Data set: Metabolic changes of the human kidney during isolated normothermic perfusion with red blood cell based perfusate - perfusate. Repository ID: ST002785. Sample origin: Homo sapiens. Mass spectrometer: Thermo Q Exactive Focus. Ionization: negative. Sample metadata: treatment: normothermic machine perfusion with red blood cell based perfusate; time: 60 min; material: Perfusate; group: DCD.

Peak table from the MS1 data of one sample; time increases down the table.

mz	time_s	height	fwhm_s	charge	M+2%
197.060	19	3.2e5	1	-	-
249.970	19	2.8e5	1	-	-
289.086	19	2.8e5	1	-	-
397.107	19	2.7e5	1	1	-
359.743	19	2.7e5	1	-	-
108.423	19	2.5e5	1	-	-
243.066	19	2.4e5	1	-	-
356.744	19	2.4e5	1	1	60
227.071	19	2.3e5	1	-	-
264.820	19	2.2e5	2	-	-
381.112	19	2.2e5	1	-	-
360.742	19	2.1e5	3	-	-
259.864	19	2.0e5	2	-	-
459.669	19	1.9e5	2	-	-
361.743	19	1.8e5	2	-	-
300.775	19	1.8e5	2	-	-
601.550	19	1.8e5	1	1	-
239.059	19	1.7e5	1	-	-
138.019	19	1.6e5	1	-	-
106.926	19	1.6e5	1	-	-
562.593	19	1.4e5	3	1	30
300.979	19	1.4e5	1	-	-
261.838	19	1.3e5	1	-	-
163.917	19	1.3e5	1	-	-
149.060	19	1.2e5	2	-	-
561.595	19	1.2e5	1	-	-
412.715	19	1.2e5	3	-	-
197.856	19	1.2e5	1	-	-
174.015	19	1.1e5	1	-	-
456.670	19	1.1e5	3	-	-
187.051	19	1.0e5	20	-	-
337.905	19	1.0e5	1	-	-
458.669	19	9.7e4	2	-	-
113.926	19	9.7e4	1	-	-
165.040	19	9.6e4	2	-	-
152.035	19	9.3e4	17	-	-
559.595	19	9.0e4	3	-	-
297.781	19	9.0e4	2	-	-
201.055	19	8.9e4	1	-	-
199.076	19	8.9e4	1	-	-
348.897	19	8.6e4	1	-	-
228.066	19	8.5e4	1	-	-
149.024	19	7.8e4	2	-	-
315.770	19	7.6e4	2	-	-
183.005	19	7.3e4	1	-	-
169.087	19	7.2e4	1	-	-
186.925	19	7.1e4	1	-	-
191.071	19	6.9e4	2	-	-
150.056	19	6.6e4	3	-	-
147.056	19	6.2e4	3	-	-
145.050	19	6.0e4	7	-	-
181.014	19	5.8e4	2	-	-
346.992	19	5.7e4	3	-	-
179.035	19	5.7e4	2	-	-
221.081	19	5.2e4	2	-	-
659.519	19	5.0e4	2	-	-
155.071	19	4.8e4	3	-	-
175.076	19	4.6e4	3	-	-
497.631	19	3.2e5	1	1	-
501.625	19	3.0e5	2	1	-
203.904	19	2.9e5	3	-	-
206.906	19	2.8e5	3	-	-
215.846	19	2.6e5	3	-	-
462.668	19	2.5e5	1	1	43
200.903	19	2.5e5	4	-	-
617.553	19	2.4e5	2	1	-
261.819	19	2.3e5	2	-	-
334.744	19	2.3e5	3	1	39
600.551	19	2.3e5	1	-	-
219.175	19	2.3e5	7	1	-
438.685	19	2.0e5	3	-	-
697.480	19	2.0e5	2	1	-
258.818	19	2.0e5	3	-	-
200.850	19	1.8e5	3	-	-
312.789	19	1.8e5	3	-	-
415.695	19	1.7e5	3	-	-
338.837	19	1.6e5	3	1	-
460.668	19	1.5e5	2	-	-
161.108	19	1.5e5	72	-	-
257.846	19	1.3e5	7	-	-
238.815	19	1.2e5	4	-	-
360.785	19	1.2e5	3	-	-
138.890	19	1.0e5	6	-	-
597.556	19	1.0e5	2	-	-
614.559	19	9.8e4	2	-	-
439.685	19	9.8e4	4	-	-
258.864	19	9.1e4	4	-	-
538.611	19	8.7e4	3	-	-
743.473	19	8.3e4	2	-	-
461.669	19	8.3e4	3	-	-
642.550	19	8.3e4	1	-	-
88.004	19	8.3e4	3	-	-
141.923	19	8.2e4	1	-	-
560.593	19	7.9e4	3	-	-
100.926	19	7.4e4	3	-	-
200.858	19	7.3e4	2	-	-
142.924	19	7.0e4	3	-	-
542.624	19	7.0e4	2	-	-
96.986	19	6.9e4	3	-	-
662.517	19	6.2e4	3	-	-
